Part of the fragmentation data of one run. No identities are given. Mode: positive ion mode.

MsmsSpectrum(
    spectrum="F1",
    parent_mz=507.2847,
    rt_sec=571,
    ms2={217.031: 72, 260.081: 77, 301.121: 52, 310.997: 73, 355.057: 50, 383.088: 59, 421.181: 69, 422.183: 64, 460.124: 69, 507.285: 999}
)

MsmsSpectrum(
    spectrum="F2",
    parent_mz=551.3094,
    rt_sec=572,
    ms2={184.055: 272, 185.059: 64, 227.105: 53, 275.153: 39, 319.220: 38, 342.276: 42, 426.695: 37, 461.229: 63, 542.232: 34, 551.307: 999}
)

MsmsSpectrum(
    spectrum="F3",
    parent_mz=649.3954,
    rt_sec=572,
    ms2={127.066: 19, 145.060: 27, 184.057: 64, 233.062: 21, 356.224: 19, 477.945: 26, 507.119: 19, 515.673: 22, 635.033: 20, 649.393: 999}
)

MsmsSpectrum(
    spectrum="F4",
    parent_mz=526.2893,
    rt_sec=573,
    ms2={98.979: 177, 104.102: 131, 155.002: 180, 173.012: 119, 184.063: 690, 185.064: 81, 341.288: 999, 342.292: 300, 354.282: 140, 355.287: 75}
)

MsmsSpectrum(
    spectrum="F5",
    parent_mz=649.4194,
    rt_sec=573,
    ms2={104.100: 18, 184.064: 57, 209.136: 19, 353.169: 18, 429.913: 19, 460.957: 20, 482.464: 19, 632.201: 24, 646.359: 19, 649.419: 999}
)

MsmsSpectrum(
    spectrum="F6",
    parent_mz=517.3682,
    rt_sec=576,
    ms2={212.856: 11, 257.881: 15, 266.877: 15, 347.069: 11, 358.998: 13, 450.196: 11, 505.073: 12, 514.976: 13, 515.269: 12, 517.370: 999}
)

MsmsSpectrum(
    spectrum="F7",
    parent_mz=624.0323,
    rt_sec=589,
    ms2={393.970: 25, 415.969: 27, 455.987: 29, 475.991: 38, 477.988: 56, 540.005: 130, 541.008: 23, 558.015: 41, 622.029: 999, 624.033: 25}
)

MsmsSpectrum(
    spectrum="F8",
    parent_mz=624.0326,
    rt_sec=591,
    ms2={393.968: 34, 415.970: 21, 455.985: 23, 475.991: 31, 477.989: 52, 540.006: 117, 558.016: 42, 622.029: 999, 624.033: 26}
)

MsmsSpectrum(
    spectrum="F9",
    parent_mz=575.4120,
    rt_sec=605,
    ms2={125.001: 98, 170.028: 105, 220.838: 102, 223.020: 99, 348.359: 98, 388.009: 99, 426.267: 98, 467.161: 93, 489.171: 99, 575.410: 999}
)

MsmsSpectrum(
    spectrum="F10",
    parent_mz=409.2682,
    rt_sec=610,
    ms2={97.105: 96, 99.968: 96, 111.119: 104, 111.885: 107, 112.999: 999, 137.001: 97, 169.026: 518, 248.030: 134, 257.086: 97, 291.896: 97}
)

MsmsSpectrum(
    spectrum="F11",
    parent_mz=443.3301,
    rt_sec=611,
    ms2={163.152: 84, 174.991: 83, 194.048: 88, 230.190: 101, 241.944: 85, 297.249: 83, 307.825: 93, 308.143: 81, 369.801: 98, 443.332: 999}
)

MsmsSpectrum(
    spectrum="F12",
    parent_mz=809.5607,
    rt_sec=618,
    ms2={129.074: 131, 129.099: 133, 146.986: 127, 184.071: 510, 340.259: 131, 341.169: 131, 367.184: 195, 413.231: 129, 634.795: 138, 809.559: 999}
)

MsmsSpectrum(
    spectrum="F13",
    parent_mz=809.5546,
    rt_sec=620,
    ms2={184.072: 190, 184.103: 69, 357.170: 70, 445.212: 67, 554.988: 64, 592.319: 66, 614.324: 71, 615.349: 65, 717.431: 65, 809.559: 999}
)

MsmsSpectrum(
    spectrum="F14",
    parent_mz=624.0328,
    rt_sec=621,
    ms2={393.969: 29, 413.976: 21, 415.969: 24, 455.988: 30, 475.993: 36, 477.987: 50, 540.005: 131, 558.013: 39, 622.029: 999, 624.034: 38}
)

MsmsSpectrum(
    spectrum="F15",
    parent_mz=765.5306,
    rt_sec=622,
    ms2={129.100: 58, 184.072: 262, 260.964: 59, 333.201: 62, 609.824: 78, 634.465: 60, 674.797: 59, 678.075: 69, 750.315: 57, 765.532: 999}
)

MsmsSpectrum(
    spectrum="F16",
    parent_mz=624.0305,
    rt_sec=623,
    ms2={393.969: 26, 415.971: 21, 455.986: 25, 475.990: 28, 477.987: 39, 540.004: 125, 558.015: 45, 622.029: 999, 624.031: 22}
)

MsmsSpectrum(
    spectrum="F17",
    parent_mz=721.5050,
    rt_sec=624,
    ms2={120.076: 33, 133.091: 33, 184.072: 74, 256.927: 35, 258.079: 35, 309.040: 36, 359.164: 36, 387.051: 39, 459.924: 35, 721.506: 999}
)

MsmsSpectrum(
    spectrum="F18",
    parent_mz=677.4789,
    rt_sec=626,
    ms2={102.066: 29, 155.099: 29, 184.074: 40, 230.992: 35, 259.896: 29, 365.069: 29, 436.269: 28, 494.373: 29, 632.159: 33, 677.480: 999}
)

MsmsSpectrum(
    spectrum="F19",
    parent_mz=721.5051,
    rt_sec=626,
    ms2={184.072: 360, 184.988: 109, 185.076: 149, 232.121: 110, 517.989: 117, 518.247: 107, 565.853: 107, 599.150: 107, 621.806: 104, 721.505: 999}
)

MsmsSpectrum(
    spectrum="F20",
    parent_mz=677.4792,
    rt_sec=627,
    ms2={102.068: 33, 139.040: 37, 144.075: 35, 170.994: 37, 184.066: 51, 342.820: 39, 369.186: 33, 393.250: 35, 455.968: 33, 677.478: 999}
)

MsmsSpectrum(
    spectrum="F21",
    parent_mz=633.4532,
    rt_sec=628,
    ms2={133.081: 41, 196.016: 34, 369.832: 34, 397.032: 34, 420.797: 35, 425.194: 43, 531.669: 40, 585.811: 40, 599.072: 36, 633.452: 999}
)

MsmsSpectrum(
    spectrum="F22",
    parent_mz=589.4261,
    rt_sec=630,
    ms2={251.857: 27, 265.913: 33, 299.877: 27, 329.182: 26, 382.955: 26, 437.790: 23, 446.946: 24, 549.634: 28, 587.438: 26, 589.427: 999}
)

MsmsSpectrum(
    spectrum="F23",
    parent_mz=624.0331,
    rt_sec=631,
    ms2={393.969: 28, 413.974: 23, 455.984: 25, 475.991: 35, 477.988: 52, 540.004: 124, 541.007: 22, 558.014: 45, 622.028: 999, 624.031: 31}
)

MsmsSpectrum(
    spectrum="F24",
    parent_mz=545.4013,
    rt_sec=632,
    ms2={133.072: 29, 144.073: 34, 231.050: 34, 231.906: 29, 389.259: 29, 415.850: 34, 417.395: 33, 420.761: 35, 512.345: 38, 545.400: 999}
)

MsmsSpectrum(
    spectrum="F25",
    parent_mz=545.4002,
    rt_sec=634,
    ms2={331.057: 19, 355.174: 21, 360.775: 21, 380.741: 21, 387.086: 20, 430.344: 30, 522.042: 20, 536.792: 21, 543.764: 21, 545.400: 999}
)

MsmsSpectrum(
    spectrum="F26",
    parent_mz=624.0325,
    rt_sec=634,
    ms2={393.968: 36, 415.970: 21, 455.986: 26, 475.992: 30, 477.988: 45, 540.004: 119, 541.007: 22, 558.016: 38, 622.029: 999, 624.031: 27}
)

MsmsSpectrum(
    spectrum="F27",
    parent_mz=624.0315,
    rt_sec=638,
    ms2={393.969: 47, 413.975: 23, 415.972: 27, 455.987: 38, 475.991: 39, 477.988: 54, 540.005: 138, 558.015: 50, 622.029: 999, 624.031: 27}
)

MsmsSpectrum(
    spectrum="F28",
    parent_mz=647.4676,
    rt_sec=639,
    ms2={102.062: 51, 139.106: 59, 184.074: 72, 270.860: 51, 309.142: 51, 363.252: 55, 396.699: 48, 501.114: 58, 644.009: 50, 647.469: 999}
)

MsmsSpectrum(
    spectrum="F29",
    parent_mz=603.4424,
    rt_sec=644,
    ms2={150.941: 27, 195.941: 28, 217.888: 28, 237.197: 39, 286.151: 27, 304.257: 34, 321.239: 30, 483.101: 27, 520.617: 29, 603.441: 999}
)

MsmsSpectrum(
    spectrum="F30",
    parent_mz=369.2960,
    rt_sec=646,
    ms2={127.993: 126, 188.012: 114, 191.000: 99, 199.073: 114, 216.894: 114, 228.789: 102, 283.160: 105, 308.890: 98, 327.230: 204, 369.296: 999}
)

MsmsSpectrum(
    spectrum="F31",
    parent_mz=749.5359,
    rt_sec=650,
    ms2={102.066: 78, 138.053: 79, 157.097: 74, 184.072: 434, 185.072: 185, 255.028: 75, 531.737: 80, 556.290: 79, 747.602: 71, 749.537: 999}
)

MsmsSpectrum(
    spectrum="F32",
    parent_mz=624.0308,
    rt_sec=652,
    ms2={393.970: 34, 415.972: 20, 455.984: 36, 475.991: 32, 477.987: 46, 540.005: 126, 558.015: 51, 622.028: 999, 624.033: 28}
)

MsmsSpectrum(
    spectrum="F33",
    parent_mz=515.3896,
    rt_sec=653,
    ms2={170.059: 26, 176.913: 28, 179.037: 29, 218.040: 27, 220.017: 29, 302.333: 29, 426.218: 32, 431.256: 44, 438.718: 29, 515.390: 999}
)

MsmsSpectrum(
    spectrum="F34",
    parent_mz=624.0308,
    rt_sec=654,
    ms2={331.953: 26, 393.970: 37, 415.971: 25, 455.986: 30, 475.991: 43, 477.987: 84, 540.005: 167, 558.015: 55, 622.030: 999, 624.034: 35}
)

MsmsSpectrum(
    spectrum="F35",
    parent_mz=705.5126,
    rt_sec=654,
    ms2={140.995: 33, 155.020: 32, 184.074: 32, 226.151: 31, 339.292: 91, 340.287: 64, 361.009: 35, 365.263: 32, 569.961: 35, 705.510: 999}
)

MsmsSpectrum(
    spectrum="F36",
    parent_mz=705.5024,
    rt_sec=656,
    ms2={184.068: 47, 338.184: 24, 339.281: 69, 359.164: 33, 361.166: 35, 437.973: 22, 561.520: 22, 644.020: 25, 688.293: 24, 705.504: 999}
)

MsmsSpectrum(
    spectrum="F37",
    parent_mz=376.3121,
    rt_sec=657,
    ms2={150.978: 264, 151.989: 210, 165.968: 253, 174.984: 199, 200.021: 208, 234.061: 190, 274.820: 242, 333.145: 194, 335.162: 475, 376.314: 999}
)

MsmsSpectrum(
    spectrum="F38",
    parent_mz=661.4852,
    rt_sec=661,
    ms2={119.087: 20, 130.104: 19, 166.091: 17, 220.038: 19, 257.252: 17, 274.833: 17, 334.154: 25, 337.173: 19, 337.205: 18, 661.484: 999}
)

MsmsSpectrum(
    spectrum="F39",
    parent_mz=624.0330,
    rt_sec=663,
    ms2={331.952: 24, 393.969: 42, 455.986: 26, 475.992: 32, 477.987: 57, 540.006: 142, 541.007: 25, 558.015: 50, 622.029: 999, 624.031: 30}
)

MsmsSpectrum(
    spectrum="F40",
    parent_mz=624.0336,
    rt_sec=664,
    ms2={393.968: 43, 415.970: 33, 455.987: 29, 475.992: 35, 477.988: 68, 540.005: 146, 541.008: 26, 558.014: 52, 622.029: 999, 624.032: 29}
)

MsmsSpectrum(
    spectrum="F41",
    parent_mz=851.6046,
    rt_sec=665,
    ms2={149.025: 75, 183.114: 74, 194.090: 71, 212.100: 77, 230.114: 71, 496.293: 75, 606.976: 71, 615.813: 71, 798.587: 84, 851.604: 999}
)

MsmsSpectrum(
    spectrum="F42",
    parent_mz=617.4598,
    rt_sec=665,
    ms2={245.934: 75, 327.965: 54, 331.950: 66, 415.976: 61, 455.989: 44, 475.996: 51, 477.990: 115, 540.004: 234, 558.012: 79, 617.459: 999}
)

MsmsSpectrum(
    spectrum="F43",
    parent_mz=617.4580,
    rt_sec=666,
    ms2={331.949: 34, 349.956: 30, 373.962: 28, 395.960: 27, 413.975: 43, 455.984: 47, 477.986: 98, 540.006: 164, 558.021: 67, 617.458: 999}
)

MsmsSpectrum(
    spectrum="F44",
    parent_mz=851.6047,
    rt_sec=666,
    ms2={120.105: 101, 236.154: 102, 259.239: 105, 277.138: 99, 338.144: 121, 439.172: 96, 454.259: 118, 474.286: 116, 625.505: 124, 851.606: 999}
)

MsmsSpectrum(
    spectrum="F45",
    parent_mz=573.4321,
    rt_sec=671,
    ms2={129.103: 38, 158.962: 31, 227.040: 39, 301.131: 31, 306.982: 34, 363.214: 33, 395.105: 42, 406.010: 31, 489.734: 32, 573.430: 999}
)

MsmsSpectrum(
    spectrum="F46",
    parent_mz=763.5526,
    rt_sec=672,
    ms2={124.995: 29, 131.037: 29, 169.132: 30, 184.073: 518, 185.075: 54, 212.154: 29, 223.094: 28, 420.728: 30, 560.829: 29, 763.552: 999}
)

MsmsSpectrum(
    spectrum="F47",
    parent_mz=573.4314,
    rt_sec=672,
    ms2={122.058: 35, 133.004: 30, 270.154: 29, 288.932: 37, 348.749: 30, 445.690: 30, 468.769: 32, 498.084: 35, 520.698: 37, 573.431: 999}
)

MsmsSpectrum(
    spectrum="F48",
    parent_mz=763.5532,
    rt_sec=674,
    ms2={65.956: 23, 138.051: 24, 142.939: 22, 184.071: 369, 185.073: 55, 293.284: 21, 332.991: 21, 511.316: 22, 529.610: 21, 763.551: 999}
)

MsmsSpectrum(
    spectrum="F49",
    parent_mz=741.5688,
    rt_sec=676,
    ms2={177.113: 186, 184.073: 999, 185.026: 100, 185.075: 149, 213.223: 144, 221.142: 122, 257.248: 114, 568.159: 118, 603.538: 99, 620.098: 112}
)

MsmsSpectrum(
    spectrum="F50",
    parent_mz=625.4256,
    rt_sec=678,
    ms2={393.962: 61, 413.971: 38, 415.965: 45, 475.984: 38, 477.982: 64, 539.997: 139, 540.998: 40, 558.006: 54, 622.019: 999, 623.022: 384}
)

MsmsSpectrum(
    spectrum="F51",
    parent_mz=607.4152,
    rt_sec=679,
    ms2={141.967: 377, 169.998: 643, 184.014: 299, 188.010: 346, 212.047: 351, 310.153: 902, 311.157: 713, 329.172: 740, 347.184: 317, 351.220: 999}
)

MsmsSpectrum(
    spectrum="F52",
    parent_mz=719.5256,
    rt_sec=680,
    ms2={177.109: 13, 184.073: 90, 227.253: 13, 239.236: 12, 328.177: 13, 358.152: 12, 545.848: 14, 658.716: 13, 676.309: 23, 719.525: 999}
)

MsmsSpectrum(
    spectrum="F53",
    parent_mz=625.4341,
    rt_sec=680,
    ms2={331.952: 34, 393.967: 59, 415.969: 32, 475.995: 40, 477.987: 71, 540.005: 189, 541.005: 54, 558.014: 37, 622.028: 999, 623.030: 377}
)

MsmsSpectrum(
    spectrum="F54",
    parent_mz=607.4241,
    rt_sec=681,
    ms2={127.989: 346, 141.969: 231, 170.001: 272, 184.017: 247, 188.013: 232, 240.078: 225, 310.158: 999, 311.166: 355, 329.179: 517, 347.188: 280}
)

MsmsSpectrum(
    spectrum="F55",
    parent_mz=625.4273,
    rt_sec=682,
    ms2={331.945: 32, 393.966: 47, 475.985: 47, 477.983: 91, 539.998: 171, 541.003: 44, 558.008: 77, 559.011: 34, 622.021: 999, 623.023: 392}
)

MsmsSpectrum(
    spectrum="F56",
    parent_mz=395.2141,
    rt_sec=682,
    ms2={153.016: 366, 158.992: 591, 170.994: 694, 173.007: 758, 174.987: 909, 184.982: 721, 185.008: 623, 189.002: 999, 313.160: 752, 331.171: 404}
)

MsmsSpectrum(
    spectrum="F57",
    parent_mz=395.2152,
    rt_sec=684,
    ms2={158.992: 999, 167.031: 420, 170.992: 544, 173.008: 710, 174.988: 400, 184.984: 554, 189.002: 539, 190.998: 360, 313.163: 365, 331.172: 350}
)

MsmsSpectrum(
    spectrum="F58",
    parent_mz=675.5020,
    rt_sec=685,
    ms2={127.992: 15, 254.109: 14, 321.147: 14, 338.188: 22, 339.190: 14, 356.964: 15, 361.217: 15, 475.122: 16, 594.751: 15, 675.500: 999}
)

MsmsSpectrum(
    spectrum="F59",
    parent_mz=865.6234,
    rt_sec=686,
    ms2={120.079: 42, 125.001: 43, 160.984: 55, 227.064: 45, 311.155: 45, 430.101: 45, 477.873: 43, 590.000: 42, 630.088: 43, 865.621: 999}
)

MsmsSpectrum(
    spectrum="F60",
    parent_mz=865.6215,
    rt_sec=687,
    ms2={111.088: 35, 136.080: 42, 184.074: 41, 236.971: 37, 310.156: 35, 381.704: 33, 422.974: 35, 547.205: 37, 806.161: 33, 865.620: 999}
)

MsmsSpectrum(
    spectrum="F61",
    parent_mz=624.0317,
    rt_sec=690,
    ms2={393.970: 26, 413.976: 26, 455.985: 33, 475.991: 33, 477.987: 51, 540.004: 132, 541.007: 25, 558.015: 45, 622.029: 999, 624.031: 37}
)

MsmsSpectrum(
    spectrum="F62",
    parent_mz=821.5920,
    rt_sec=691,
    ms2={184.073: 69, 231.252: 30, 259.079: 24, 408.220: 26, 456.796: 24, 480.941: 28, 496.816: 27, 539.286: 24, 573.283: 26, 821.596: 999}
)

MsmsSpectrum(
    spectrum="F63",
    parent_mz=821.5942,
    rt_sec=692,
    ms2={184.072: 73, 207.994: 23, 323.005: 26, 529.966: 27, 633.581: 24, 643.964: 24, 658.237: 29, 667.952: 24, 806.075: 23, 821.596: 999}
)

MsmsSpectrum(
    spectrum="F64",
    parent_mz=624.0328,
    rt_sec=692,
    ms2={393.968: 52, 413.976: 26, 415.972: 25, 455.986: 27, 475.991: 28, 477.988: 59, 540.005: 138, 558.016: 52, 622.029: 999, 624.030: 30}
)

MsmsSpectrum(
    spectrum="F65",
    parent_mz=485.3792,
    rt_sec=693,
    ms2={124.865: 29, 167.017: 39, 229.117: 34, 256.068: 41, 270.124: 28, 320.886: 28, 332.038: 31, 338.177: 33, 349.031: 30, 485.380: 999}
)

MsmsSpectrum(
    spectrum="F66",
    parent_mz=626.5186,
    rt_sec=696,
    ms2={169.191: 151, 175.131: 93, 191.124: 97, 213.218: 152, 301.273: 123, 541.008: 133, 560.017: 107, 622.022: 90, 623.031: 999, 624.031: 875}
)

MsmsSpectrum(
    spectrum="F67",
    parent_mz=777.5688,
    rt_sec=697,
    ms2={181.043: 29, 184.073: 154, 186.076: 26, 265.256: 28, 387.286: 30, 395.256: 25, 497.274: 39, 569.947: 25, 775.766: 26, 777.569: 999}
)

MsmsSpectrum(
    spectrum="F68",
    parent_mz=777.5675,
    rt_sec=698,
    ms2={164.007: 17, 184.073: 71, 185.074: 27, 191.174: 17, 433.823: 19, 466.264: 18, 497.279: 34, 616.075: 20, 764.424: 18, 777.568: 999}
)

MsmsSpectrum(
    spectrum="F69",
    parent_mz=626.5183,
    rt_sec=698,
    ms2={169.194: 159, 283.180: 105, 287.957: 119, 289.940: 108, 476.995: 149, 479.998: 160, 541.006: 213, 559.019: 193, 623.031: 999, 624.034: 608}
)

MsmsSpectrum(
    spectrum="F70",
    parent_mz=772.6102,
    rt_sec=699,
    ms2={133.086: 78, 169.195: 88, 175.128: 58, 177.109: 73, 184.072: 999, 213.222: 80, 221.137: 85, 257.246: 81, 301.273: 162, 772.611: 65}
)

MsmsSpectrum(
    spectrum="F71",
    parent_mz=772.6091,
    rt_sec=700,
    ms2={113.134: 97, 169.195: 53, 177.108: 47, 184.072: 999, 185.074: 83, 213.221: 43, 221.140: 46, 257.244: 68, 301.272: 198, 447.359: 49}
)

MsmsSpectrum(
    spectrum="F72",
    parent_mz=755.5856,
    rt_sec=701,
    ms2={138.081: 53, 169.194: 134, 184.072: 999, 213.219: 113, 221.137: 61, 257.247: 54, 362.279: 52, 363.285: 55, 614.544: 61, 687.753: 52}
)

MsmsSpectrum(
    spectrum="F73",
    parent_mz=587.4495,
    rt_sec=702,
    ms2={267.007: 35, 271.230: 32, 299.138: 115, 300.138: 29, 340.216: 30, 352.987: 38, 416.142: 32, 451.155: 31, 558.019: 44, 587.448: 999}
)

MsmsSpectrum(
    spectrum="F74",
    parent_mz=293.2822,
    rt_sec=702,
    ms2={115.962: 999, 117.958: 647, 123.121: 169, 133.971: 153, 156.999: 178, 189.874: 192, 211.940: 183, 223.873: 206, 229.958: 250, 254.137: 162}
)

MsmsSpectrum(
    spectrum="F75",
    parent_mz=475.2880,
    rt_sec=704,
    ms2={182.037: 104, 251.044: 790, 252.046: 157, 307.104: 999, 308.113: 140, 363.168: 555, 364.163: 228, 367.343: 102, 419.235: 112, 473.321: 98}
)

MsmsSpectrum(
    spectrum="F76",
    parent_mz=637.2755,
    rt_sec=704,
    ms2={239.036: 95, 337.005: 529, 338.011: 95, 393.067: 409, 525.152: 384, 526.157: 123, 581.215: 999, 582.217: 318, 583.219: 120, 637.273: 323}
)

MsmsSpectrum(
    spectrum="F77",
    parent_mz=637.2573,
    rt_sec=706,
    ms2={147.105: 75, 336.997: 369, 393.056: 431, 394.061: 83, 469.081: 108, 525.140: 391, 526.145: 134, 581.198: 999, 582.202: 330, 637.258: 297}
)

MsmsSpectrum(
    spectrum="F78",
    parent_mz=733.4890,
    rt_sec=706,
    ms2={184.058: 331, 185.063: 30, 337.140: 13, 339.262: 18, 496.301: 17, 589.518: 15, 590.502: 19, 593.554: 13, 731.826: 13, 733.488: 999}
)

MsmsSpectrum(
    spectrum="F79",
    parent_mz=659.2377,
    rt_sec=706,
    ms2={391.133: 48, 502.730: 27, 506.878: 24, 577.341: 30, 583.215: 41, 591.526: 23, 597.094: 23, 638.252: 35, 639.265: 32, 659.237: 999}
)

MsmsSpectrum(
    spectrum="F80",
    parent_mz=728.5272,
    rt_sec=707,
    ms2={169.179: 331, 213.206: 341, 257.225: 705, 337.247: 999, 338.248: 812, 339.261: 605, 340.266: 461, 345.273: 384, 392.260: 779, 659.245: 404}
)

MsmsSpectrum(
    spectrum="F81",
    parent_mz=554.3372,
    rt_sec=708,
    ms2={277.964: 95, 301.209: 99, 315.146: 101, 341.150: 101, 423.194: 89, 443.506: 89, 465.970: 92, 483.320: 95, 551.272: 133, 554.338: 999}
)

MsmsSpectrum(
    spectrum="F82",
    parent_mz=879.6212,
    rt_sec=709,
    ms2={258.243: 41, 339.224: 46, 347.185: 35, 366.126: 37, 508.263: 39, 566.539: 37, 638.717: 35, 705.320: 38, 821.735: 36, 879.622: 999}
)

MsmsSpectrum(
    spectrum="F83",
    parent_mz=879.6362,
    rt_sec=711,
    ms2={183.120: 30, 185.172: 33, 250.774: 32, 452.921: 32, 561.018: 40, 606.203: 29, 629.977: 45, 762.568: 32, 869.417: 35, 879.637: 999}
)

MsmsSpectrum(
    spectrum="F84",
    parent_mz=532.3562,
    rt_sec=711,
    ms2={99.980: 134, 133.086: 239, 179.128: 126, 248.939: 130, 289.108: 132, 377.214: 175, 463.337: 122, 500.372: 124, 512.233: 132, 532.355: 999}
)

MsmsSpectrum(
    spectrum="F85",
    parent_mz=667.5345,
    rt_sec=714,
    ms2={97.098: 81, 169.192: 141, 213.218: 119, 257.244: 114, 330.244: 81, 380.901: 95, 477.986: 100, 558.010: 99, 622.026: 999, 623.026: 169}
)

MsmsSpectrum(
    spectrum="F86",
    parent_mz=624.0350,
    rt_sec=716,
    ms2={393.970: 29, 455.986: 31, 475.992: 29, 477.988: 63, 540.005: 128, 558.015: 46, 622.029: 999, 624.033: 27}
)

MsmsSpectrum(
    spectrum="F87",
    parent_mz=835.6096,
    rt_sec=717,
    ms2={184.072: 165, 185.073: 31, 204.128: 24, 216.187: 30, 242.882: 25, 301.262: 27, 494.581: 23, 577.498: 24, 593.230: 29, 835.611: 999}
)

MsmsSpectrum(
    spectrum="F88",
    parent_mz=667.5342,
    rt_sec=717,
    ms2={191.125: 124, 221.119: 103, 284.825: 87, 368.996: 92, 410.158: 89, 431.221: 89, 452.900: 102, 540.000: 159, 622.029: 999, 623.032: 250}
)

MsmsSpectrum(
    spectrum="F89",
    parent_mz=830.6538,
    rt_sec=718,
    ms2={99.102: 240, 117.086: 272, 169.196: 539, 184.072: 999, 213.223: 202, 221.135: 519, 301.273: 369, 322.202: 197, 370.345: 226, 381.351: 205}
)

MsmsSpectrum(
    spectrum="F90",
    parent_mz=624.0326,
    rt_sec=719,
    ms2={331.953: 22, 393.968: 38, 455.986: 34, 475.994: 37, 477.986: 57, 540.005: 150, 558.015: 41, 622.029: 999, 624.034: 29}
)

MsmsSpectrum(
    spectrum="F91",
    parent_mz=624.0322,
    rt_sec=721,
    ms2={393.970: 37, 413.976: 29, 415.972: 24, 475.993: 38, 477.988: 58, 540.005: 150, 541.009: 23, 558.018: 37, 622.029: 999, 624.033: 28}
)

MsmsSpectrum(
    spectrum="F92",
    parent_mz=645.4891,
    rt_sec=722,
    ms2={128.970: 33, 163.986: 29, 331.177: 35, 335.251: 32, 388.852: 33, 398.872: 30, 472.245: 30, 486.586: 33, 505.284: 31, 645.489: 999}
)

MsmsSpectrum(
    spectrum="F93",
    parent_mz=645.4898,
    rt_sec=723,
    ms2={219.128: 21, 263.946: 20, 284.939: 22, 313.023: 20, 374.949: 22, 385.230: 20, 405.942: 22, 413.720: 20, 429.207: 20, 645.490: 999}
)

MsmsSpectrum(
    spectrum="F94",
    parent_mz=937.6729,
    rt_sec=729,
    ms2={136.081: 50, 184.076: 54, 241.254: 54, 316.169: 60, 341.937: 51, 355.948: 51, 391.114: 55, 593.351: 51, 653.976: 52, 937.674: 999}
)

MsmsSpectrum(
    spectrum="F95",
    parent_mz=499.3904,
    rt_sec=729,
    ms2={105.110: 116, 117.956: 106, 185.011: 111, 189.097: 142, 218.844: 121, 256.935: 116, 317.206: 238, 377.229: 120, 497.272: 104, 499.389: 999}
)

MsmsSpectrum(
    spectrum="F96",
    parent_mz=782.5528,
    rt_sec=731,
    ms2={146.979: 605, 184.069: 999, 239.234: 92, 577.510: 269, 578.507: 136, 599.488: 325, 600.489: 169, 723.483: 317, 724.481: 130, 782.557: 543}
)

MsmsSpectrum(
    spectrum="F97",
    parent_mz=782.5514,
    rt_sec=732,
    ms2={146.978: 756, 184.070: 999, 577.506: 210, 578.511: 129, 599.488: 483, 600.496: 166, 723.480: 421, 724.482: 185, 725.495: 71, 782.551: 539}
)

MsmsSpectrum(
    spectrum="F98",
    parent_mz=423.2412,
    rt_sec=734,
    ms2={130.996: 579, 158.991: 815, 170.989: 836, 173.006: 999, 174.987: 899, 185.006: 641, 188.999: 787, 198.995: 679, 341.191: 853, 359.202: 653}
)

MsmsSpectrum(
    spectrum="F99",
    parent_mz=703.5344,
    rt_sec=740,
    ms2={183.985: 26, 184.072: 116, 202.038: 29, 339.287: 67, 340.221: 25, 407.182: 26, 563.539: 32, 613.386: 26, 666.323: 28, 703.534: 999}
)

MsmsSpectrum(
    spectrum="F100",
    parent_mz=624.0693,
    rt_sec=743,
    ms2={393.992: 58, 413.996: 34, 456.012: 30, 476.020: 35, 478.017: 56, 540.035: 124, 558.047: 50, 622.063: 999, 624.068: 27}
)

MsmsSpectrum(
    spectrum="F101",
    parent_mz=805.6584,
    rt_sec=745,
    ms2={119.096: 80, 146.994: 90, 184.087: 710, 341.319: 86, 478.368: 106, 504.390: 96, 625.562: 103, 711.739: 79, 749.576: 94, 805.656: 999}
)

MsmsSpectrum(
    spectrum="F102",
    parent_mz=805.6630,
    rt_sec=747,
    ms2={125.011: 37, 146.988: 43, 184.087: 182, 313.290: 35, 504.382: 35, 603.575: 34, 604.588: 37, 625.557: 33, 749.571: 32, 805.662: 999}
)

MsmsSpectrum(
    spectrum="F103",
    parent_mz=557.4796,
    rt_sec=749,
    ms2={193.048: 90, 220.028: 79, 243.282: 112, 284.994: 79, 336.217: 81, 377.820: 80, 396.191: 81, 414.290: 89, 516.673: 85, 557.477: 999}
)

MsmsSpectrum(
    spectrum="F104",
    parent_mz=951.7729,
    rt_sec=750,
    ms2={104.114: 69, 129.074: 60, 184.090: 207, 402.172: 66, 504.378: 85, 520.380: 62, 665.838: 62, 690.144: 67, 882.540: 61, 951.778: 999}
)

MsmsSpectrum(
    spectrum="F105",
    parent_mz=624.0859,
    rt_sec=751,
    ms2={394.005: 34, 414.010: 21, 416.007: 21, 476.035: 35, 478.029: 40, 540.050: 152, 558.064: 51, 622.082: 999, 624.085: 29}
)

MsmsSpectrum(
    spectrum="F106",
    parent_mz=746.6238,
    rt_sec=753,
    ms2={110.115: 40, 135.125: 34, 142.114: 31, 184.085: 999, 184.120: 44, 185.088: 71, 341.330: 34, 605.593: 390, 606.592: 185, 744.633: 54}
)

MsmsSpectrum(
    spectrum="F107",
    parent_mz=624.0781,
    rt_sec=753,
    ms2={393.996: 34, 414.004: 23, 456.017: 23, 476.025: 26, 478.021: 58, 540.042: 128, 558.053: 45, 622.072: 999, 624.079: 29}
)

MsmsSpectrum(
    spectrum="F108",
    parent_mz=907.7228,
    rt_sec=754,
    ms2={104.113: 66, 283.033: 50, 284.017: 61, 286.290: 42, 305.996: 111, 307.001: 43, 370.206: 48, 504.370: 59, 889.121: 41, 907.722: 999}
)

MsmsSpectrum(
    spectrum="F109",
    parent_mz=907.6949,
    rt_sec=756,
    ms2={184.075: 66, 233.921: 44, 258.272: 40, 285.001: 39, 301.026: 42, 303.989: 54, 305.989: 186, 317.309: 40, 478.339: 43, 907.691: 999}
)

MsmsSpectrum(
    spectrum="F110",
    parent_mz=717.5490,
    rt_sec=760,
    ms2={135.112: 76, 184.074: 330, 185.240: 88, 264.269: 101, 265.266: 91, 308.297: 77, 339.291: 191, 340.291: 87, 556.523: 84, 717.545: 999}
)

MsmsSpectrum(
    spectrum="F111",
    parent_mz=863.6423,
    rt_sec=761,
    ms2={117.096: 75, 184.074: 76, 264.266: 53, 270.027: 53, 284.005: 53, 504.337: 77, 596.876: 54, 638.222: 57, 813.549: 55, 863.641: 999}
)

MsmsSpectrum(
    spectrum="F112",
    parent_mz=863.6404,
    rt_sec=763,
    ms2={146.979: 63, 184.070: 191, 257.906: 76, 265.985: 65, 285.023: 70, 443.210: 74, 501.270: 69, 554.256: 80, 666.505: 105, 863.644: 999}
)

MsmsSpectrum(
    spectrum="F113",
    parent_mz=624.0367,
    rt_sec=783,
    ms2={393.971: 35, 415.971: 38, 455.991: 21, 475.992: 40, 477.991: 61, 540.009: 154, 541.010: 24, 558.016: 63, 622.033: 999, 624.036: 28}
)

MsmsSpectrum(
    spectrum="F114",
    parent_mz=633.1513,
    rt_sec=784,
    ms2={228.091: 109, 232.016: 113, 247.168: 124, 256.028: 118, 299.060: 144, 302.065: 116, 359.070: 181, 374.101: 107, 518.780: 124, 633.150: 999}
)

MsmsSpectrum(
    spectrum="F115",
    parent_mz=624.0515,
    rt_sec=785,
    ms2={331.962: 24, 415.982: 25, 455.999: 36, 476.008: 34, 478.003: 64, 540.020: 126, 541.021: 27, 558.029: 47, 622.047: 999, 624.049: 33}
)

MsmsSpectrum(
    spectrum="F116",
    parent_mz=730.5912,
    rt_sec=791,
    ms2={125.040: 145, 184.075: 999, 277.195: 157, 299.197: 145, 308.306: 220, 337.279: 284, 339.297: 677, 340.299: 295, 367.328: 214, 392.298: 227}
)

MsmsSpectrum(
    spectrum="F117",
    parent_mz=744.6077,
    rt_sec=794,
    ms2={125.002: 50, 181.956: 29, 184.076: 999, 185.080: 81, 339.294: 56, 340.300: 51, 353.312: 30, 605.566: 171, 606.562: 113, 744.611: 39}
)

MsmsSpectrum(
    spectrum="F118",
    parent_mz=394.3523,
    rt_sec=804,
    ms2={106.066: 7, 134.098: 139, 135.100: 14, 167.014: 7, 173.012: 9, 184.076: 9, 322.260: 34, 323.264: 35, 324.269: 14, 394.352: 999}
)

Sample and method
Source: Homo sapiens
Mass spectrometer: maXis
Run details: material: gastrointestinal mucosal biopsy or stool; method: aqueous extract, maXis
Study: Human dataset
